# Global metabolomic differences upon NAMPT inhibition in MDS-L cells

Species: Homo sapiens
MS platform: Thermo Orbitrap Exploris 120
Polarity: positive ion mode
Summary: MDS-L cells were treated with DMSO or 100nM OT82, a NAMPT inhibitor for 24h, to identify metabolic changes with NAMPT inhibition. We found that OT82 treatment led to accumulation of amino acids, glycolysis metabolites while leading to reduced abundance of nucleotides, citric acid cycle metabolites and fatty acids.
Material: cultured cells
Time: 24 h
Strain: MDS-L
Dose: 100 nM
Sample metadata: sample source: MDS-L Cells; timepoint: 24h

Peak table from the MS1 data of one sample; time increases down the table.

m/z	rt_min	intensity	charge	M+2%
133.033	1.97	5.7e4	-	-
352.132	1.97	5.6e4	-	-
143.981	1.97	4.9e4	-	-
478.058	1.97	4.6e4	-	-
421.183	1.97	4.0e4	-	-
494.361	1.97	3.9e4	-	-
222.146	1.98	2.5e5	-	-
88.509	1.98	1.8e5	-	-
200.165	1.98	1.5e5	-	-
323.146	1.98	9.3e4	-	-
389.251	1.98	9.2e4	-	-
307.152	1.98	8.7e4	-	-
313.089	1.98	7.9e4	-	-
447.057	1.98	7.5e4	-	-
221.115	1.98	7.2e4	-	-
108.023	1.98	6.8e4	-	-
380.164	1.98	6.6e4	-	-
415.233	1.98	5.3e4	-	-
435.031	1.98	5.1e4	-	-
161.096	1.98	4.9e4	-	-
346.222	1.98	4.7e4	-	-
241.144	1.98	4.4e4	-	-
69.070	1.98	4.0e4	-	-
285.170	1.98	3.6e4	-	-
171.149	1.98	3.0e5	-	-
209.013	1.98	1.7e5	-	-
140.068	1.98	1.2e5	-	-
385.183	1.98	1.2e5	-	-
87.081	1.98	1.2e5	-	-
383.147	1.98	9.2e4	-	-
198.185	1.98	7.0e4	-	-
207.124	1.98	6.3e4	-	-
393.329	1.98	6.2e4	-	-
179.107	1.98	6.0e4	-	-
181.122	1.98	5.9e4	-	-
215.128	1.98	5.5e4	-	-
330.228	1.98	4.8e4	-	-
411.200	1.98	4.2e4	-	-
423.199	1.98	4.0e4	-	-
224.992	1.98	3.5e4	-	-
362.218	1.98	2.8e5	1	-
480.309	1.98	2.3e5	1	-
390.249	1.98	2.0e5	-	-
405.285	1.98	2.0e5	1	-
365.194	1.98	1.1e5	-	-
400.764	1.98	9.7e4	-	-
351.178	1.98	8.1e4	-	-
379.173	1.98	6.6e4	-	-
349.162	1.98	5.8e4	-	-
311.222	1.98	4.5e4	-	-
90.055	1.98	4.3e4	-	-
437.215	1.98	3.8e4	-	-
402.249	1.98	3.0e4	-	-
387.274	1.99	2.5e5	1	-
327.180	1.99	1.6e5	-	-
135.081	1.99	1.1e5	-	-
422.311	1.99	7.4e4	-	-
443.241	1.99	6.8e4	-	-
224.989	1.99	6.6e4	-	-
253.144	1.99	5.9e4	-	-
113.096	1.99	5.5e4	-	-
450.343	1.99	4.9e4	-	-
409.184	1.99	4.0e4	-	-
123.081	1.99	3.8e4	-	-
187.134	1.99	3.4e4	-	-
199.130	1.99	2.4e5	-	-
165.991	1.99	1.5e5	-	-
200.237	1.99	1.4e5	-	-
494.324	1.99	1.1e5	-	-
152.995	1.99	9.6e4	-	-
304.285	1.99	8.2e4	-	-
297.167	1.99	6.4e4	-	-
401.762	1.99	5.6e4	-	-
255.159	1.99	5.4e4	-	-
237.148	1.99	4.5e4	-	-
239.164	1.99	4.4e4	-	-
244.264	2.00	2.9e5	1	-
701.560	2.00	1.3e5	-	-
772.586	2.00	6.4e4	-	-
401.266	2.00	5.5e4	-	-
256.264	2.00	5.0e4	-	-
397.183	2.00	4.8e4	-	-
313.162	2.00	4.6e4	-	-
316.212	2.00	3.5e4	-	-
119.014	2.00	2.7e5	-	-
705.591	2.00	1.6e5	-	-
352.291	2.00	1.2e5	-	-
315.178	2.00	1.2e5	-	-
277.141	2.00	8.5e4	-	-
437.178	2.00	6.2e4	-	-
141.091	2.00	5.7e4	-	-
678.507	2.00	5.3e4	-	-
334.223	2.00	4.9e4	-	-
173.078	2.00	3.0e4	-	-
214.253	2.01	1.7e5	-	-
379.306	2.01	1.1e5	-	-
309.167	2.01	8.1e4	-	-
335.183	2.01	5.0e4	-	-
105.520	2.01	4.5e4	-	-
186.131	2.01	2.8e5	-	-
453.189	2.01	8.3e4	-	-
814.688	2.01	5.1e4	-	-
407.204	2.01	4.3e4	-	-
413.266	2.01	3.9e4	-	-
374.882	2.01	3.7e4	-	-
279.039	2.02	4.1e5	-	-
718.576	2.02	1.1e5	-	-
257.057	2.02	8.1e4	-	-
321.167	2.02	7.6e4	-	-
376.233	2.02	6.3e4	-	-
274.084	2.02	6.0e4	-	-
394.242	2.02	4.8e4	-	-
379.209	2.02	4.0e4	-	-
344.243	2.02	3.9e4	-	-
217.034	2.02	3.6e4	-	-
118.528	2.02	2.9e5	-	-
381.188	2.02	2.8e5	1	-
762.591	2.02	2.3e5	-	-
213.110	2.02	1.2e5	-	-
302.115	2.02	1.1e5	-	-
191.104	2.02	7.5e4	-	-
706.595	2.02	7.4e4	-	-
286.201	2.02	7.2e4	-	-
735.574	2.02	6.5e4	-	-
702.563	2.02	6.3e4	-	-
404.264	2.02	5.8e4	-	-
227.201	2.02	5.6e4	-	-
197.116	2.02	5.2e4	-	-
399.199	2.02	4.5e4	-	-
341.196	2.02	4.1e4	-	-
341.262	2.02	3.9e4	-	-
690.544	2.02	3.6e4	-	-
113.071	2.02	3.3e5	-	-
151.112	2.02	2.3e5	-	-
169.122	2.02	1.6e5	-	-
90.008	2.02	1.5e5	-	-
258.206	2.02	1.4e5	-	-
258.170	2.02	7.8e4	-	-
449.294	2.02	6.7e4	-	-
722.513	2.02	4.7e4	-	-
377.193	2.02	4.1e4	-	-
194.118	2.02	3.9e4	-	-
467.168	2.02	3.9e4	-	-
215.164	2.02	3.5e4	-	-
145.170	2.02	3.0e4	-	-
343.286	2.03	4.8e5	1	-
451.194	2.03	3.4e5	1	-
236.162	2.03	3.2e5	-	-
214.180	2.03	2.6e5	-	-
502.293	2.03	1.9e5	1	-
704.523	2.03	1.6e5	-	-
675.544	2.03	1.1e5	1	-
746.606	2.03	1.0e5	-	-
342.278	2.03	9.0e4	-	-
369.225	2.03	7.7e4	-	-
183.988	2.03	5.5e4	-	-
240.196	2.03	5.5e4	-	-
391.284	2.03	5.4e4	-	-
197.154	2.03	5.0e4	-	-
243.159	2.03	5.0e4	-	-
393.189	2.03	4.9e4	-	-
447.293	2.03	4.8e4	-	-
370.295	2.03	3.6e4	-	-
758.570	2.03	4.5e5	1	-
263.125	2.03	3.4e5	1	-
227.164	2.03	2.3e5	-	-
746.571	2.03	1.6e5	1	-
438.298	2.03	1.6e5	-	-
408.258	2.03	1.5e5	-	-
446.239	2.03	1.4e5	-	-
209.154	2.03	1.3e5	-	-
133.101	2.03	7.3e4	-	-
339.178	2.03	6.5e4	-	-
752.559	2.03	5.5e4	-	-
398.341	2.03	4.7e4	-	-
397.238	2.03	4.2e4	-	-
415.194	2.03	4.0e4	-	-
357.803	2.03	3.4e4	-	-
405.188	2.03	3.1e4	-	-
474.270	2.04	1.3e5	-	-
318.300	2.04	1.2e5	-	-
811.670	2.04	1.1e5	1	-
788.608	2.04	9.5e4	-	-
277.128	2.04	9.1e4	-	-
731.543	2.04	6.7e4	-	-
400.265	2.04	6.3e4	-	-
214.601	2.04	5.5e4	-	-
742.575	2.04	3.9e4	-	-
469.204	2.04	3.7e4	-	-
296.866	2.04	3.7e4	-	-
258.279	2.04	3.7e5	1	-
213.142	2.04	2.1e5	-	-
724.528	2.04	1.9e5	-	-
322.186	2.04	1.9e5	-	-
731.607	2.04	1.2e5	-	-
235.130	2.04	1.2e5	-	-
375.212	2.04	1.1e5	-	-
125.096	2.04	7.7e4	-	-
195.138	2.04	6.8e4	-	-
381.252	2.04	6.0e4	-	-
235.114	2.04	5.9e4	-	-
329.316	2.04	5.5e4	-	-
439.231	2.04	5.4e4	-	-
184.073	2.04	5.2e4	-	-
234.114	2.04	4.7e4	-	-
752.521	2.04	4.7e4	-	-
433.265	2.04	3.9e4	-	-
443.199	2.04	3.9e4	-	-
316.248	2.04	3.7e4	-	-
391.209	2.04	3.4e4	-	-
374.290	2.04	3.4e4	-	-
253.180	2.04	3.4e4	-	-
364.233	2.04	3.2e4	-	-
346.259	2.04	2.9e4	-	-
313.237	2.05	3.6e5	1	-
810.602	2.05	2.0e5	-	-
725.557	2.05	1.8e5	-	-
327.141	2.05	1.7e5	-	-
706.539	2.05	1.5e5	-	-
213.600	2.05	1.4e5	-	-
240.232	2.05	1.1e5	-	-
351.214	2.05	1.1e5	-	-
785.590	2.05	9.3e4	-	-
306.895	2.05	7.5e4	-	-
705.527	2.05	7.1e4	-	-
352.793	2.05	6.3e4	-	-
747.610	2.05	5.6e4	-	-
480.345	2.05	5.6e4	-	-
316.285	2.05	5.5e4	-	-
277.216	2.05	5.2e4	-	-
767.578	2.05	5.0e4	-	-
740.523	2.05	4.7e4	-	-
411.235	2.05	3.7e4	-	-
423.236	2.05	3.7e4	-	-
311.183	2.05	3.5e4	-	-
86.097	2.05	3.1e4	-	-
432.764	2.05	3.1e4	-	-
91.008	2.05	3.0e4	-	-
228.269	2.05	3.0e5	1	-
343.788	2.05	2.2e5	-	-
90.008	2.05	1.5e5	-	-
405.285	2.05	1.5e5	-	-
350.217	2.05	8.6e4	-	-
813.685	2.05	8.4e4	-	-
349.198	2.05	6.6e4	-	-
347.219	2.05	6.0e4	-	-
355.211	2.05	4.2e4	-	-
450.343	2.05	4.2e4	-	-
395.204	2.06	4.1e5	1	-
300.290	2.06	1.7e5	-	-
199.169	2.06	5.8e4	-	-
383.259	2.06	4.6e4	-	-
181.159	2.06	3.8e4	-	-
727.573	2.06	3.8e4	-	-
309.204	2.06	3.6e4	-	-
314.233	2.06	3.5e4	-	-
406.338	2.06	3.2e4	-	-
211.133	2.06	1.3e5	-	-
270.316	2.06	8.3e4	-	-
293.172	2.06	7.5e4	-	-
418.280	2.06	7.4e4	-	-
341.157	2.06	6.9e4	-	-
247.178	2.06	6.6e4	-	-
183.987	2.06	5.5e4	-	-
728.521	2.06	4.8e4	-	-
282.279	2.06	4.3e4	-	-
442.870	2.06	4.0e4	-	-
388.270	2.06	4.0e4	-	-
157.122	2.06	3.9e4	-	-
407.756	2.07	2.3e5	-	-
784.587	2.07	1.6e5	-	-
730.539	2.07	1.3e5	-	-
385.183	2.07	1.1e5	-	-
223.169	2.07	1.1e5	-	-
465.210	2.07	1.0e5	-	-
225.196	2.07	5.8e4	-	-
353.801	2.07	5.6e4	-	-
330.228	2.07	5.5e4	-	-
751.547	2.07	5.5e4	-	-
269.175	2.07	5.0e4	-	-
149.023	2.07	4.9e4	-	-
348.326	2.07	4.3e4	-	-
347.183	2.07	3.8e4	-	-
407.249	2.07	3.7e4	-	-
173.078	2.07	3.6e4	-	-
372.275	2.07	3.4e4	-	-
374.327	2.07	3.4e5	-	-
748.528	2.07	7.5e4	-	-
716.560	2.07	6.3e4	-	-
795.610	2.07	4.8e4	-	-
85.076	2.07	2.6e5	-	-
372.311	2.07	1.7e5	-	-
69.070	2.07	1.2e5	-	-
269.211	2.07	6.9e4	-	-
335.219	2.07	6.7e4	-	-
265.177	2.07	6.4e4	-	-
834.601	2.07	5.3e4	-	-
163.075	2.07	5.3e4	-	-
199.130	2.07	4.9e4	-	-
355.278	2.07	4.5e4	-	-
172.006	2.07	4.2e4	-	-
172.977	2.07	3.8e4	-	-
354.932	2.07	3.2e4	-	-
205.159	2.07	3.2e4	-	-
316.321	2.08	3.0e5	1	-
136.022	2.08	8.9e4	-	-
312.289	2.08	7.4e4	-	-
143.143	2.08	5.4e4	-	-
500.380	2.08	3.9e4	-	-
273.254	2.08	2.4e5	1	-
265.141	2.08	1.1e5	-	-
451.173	2.08	8.8e4	-	-
332.316	2.08	7.0e4	-	-
272.222	2.08	6.7e4	-	-
707.542	2.08	6.5e4	-	-
505.335	2.08	4.6e4	-	-
164.930	2.08	4.6e4	-	-
166.097	2.08	4.6e4	-	-
429.191	2.08	4.3e4	-	-
407.346	2.08	4.3e4	-	-
91.054	2.09	4.4e5	-	-
272.295	2.09	1.7e5	-	-
781.557	2.09	1.5e5	-	-
242.284	2.09	1.4e5	-	-
399.764	2.09	1.4e5	-	-
266.152	2.09	1.3e5	-	-
91.055	2.09	1.3e5	-	-
212.237	2.09	1.2e5	-	-
750.544	2.09	1.2e5	-	-
193.159	2.09	1.2e5	-	-
175.148	2.09	1.1e5	-	-
766.575	2.09	1.1e5	-	-
263.162	2.09	9.5e4	-	-
744.555	2.09	8.9e4	1	-
357.301	2.09	8.7e4	-	-
766.539	2.09	8.3e4	-	-
329.270	2.09	7.1e4	-	-
488.873	2.09	6.9e4	-	-
397.325	2.09	6.8e4	-	-
408.759	2.09	5.6e4	-	-
851.558	2.09	5.4e4	-	-
79.021	2.09	5.3e4	-	-
763.597	2.09	5.0e4	-	-
196.017	2.09	4.4e4	-	-
776.560	2.09	3.6e4	-	-
787.605	2.09	3.6e5	-	-
130.533	2.09	3.4e5	-	-
409.220	2.09	2.2e5	1	-
191.164	2.09	2.1e5	-	-
754.537	2.09	2.1e5	-	-
90.009	2.09	1.6e5	-	-
211.169	2.09	1.4e5	-	-
811.605	2.09	1.1e5	-	-
726.561	2.09	1.1e5	-	-
768.590	2.09	1.1e5	-	-
725.532	2.09	1.1e5	-	-
139.112	2.09	1.1e5	-	-
393.740	2.09	9.9e4	-	-
343.332	2.09	9.1e4	-	-
718.539	2.09	6.6e4	-	-
321.204	2.09	6.5e4	-	-
473.345	2.09	6.4e4	-	-
337.199	2.09	5.8e4	-	-
744.591	2.09	5.6e4	-	-
284.910	2.09	5.4e4	-	-
464.314	2.09	5.4e4	-	-
430.841	2.09	5.3e4	-	-
115.112	2.09	5.2e4	-	-
451.363	2.09	4.7e4	-	-
268.188	2.09	4.5e4	-	-
242.925	2.09	4.2e4	-	-
197.154	2.09	3.4e4	-	-
173.154	2.09	3.4e4	-	-
411.740	2.09	3.4e4	-	-
155.143	2.09	3.1e4	-	-
255.159	2.10	1.7e5	-	-
806.569	2.10	1.0e5	1	-
365.314	2.10	6.2e4	-	-
495.199	2.10	6.1e4	-	-
238.907	2.10	6.0e4	-	-
262.178	2.10	5.3e4	-	-
133.101	2.10	5.1e4	-	-
876.570	2.10	4.5e4	-	-
374.290	2.10	4.0e4	-	-
321.240	2.10	3.9e4	-	-
816.589	2.10	3.5e4	-	-
116.107	2.10	3.2e4	-	-
420.764	2.10	1.2e5	2	-
498.902	2.10	1.0e5	-	-
440.869	2.10	1.0e5	-	-
398.327	2.10	9.0e4	-	-
836.617	2.10	5.2e4	-	-
794.569	2.10	5.2e4	-	-
719.579	2.10	4.8e4	-	-
792.591	2.10	4.7e4	-	-
101.096	2.10	4.6e4	-	-
374.882	2.10	4.6e4	-	-
421.220	2.10	4.1e4	-	-
740.557	2.10	3.7e4	-	-
180.138	2.10	3.3e4	-	-
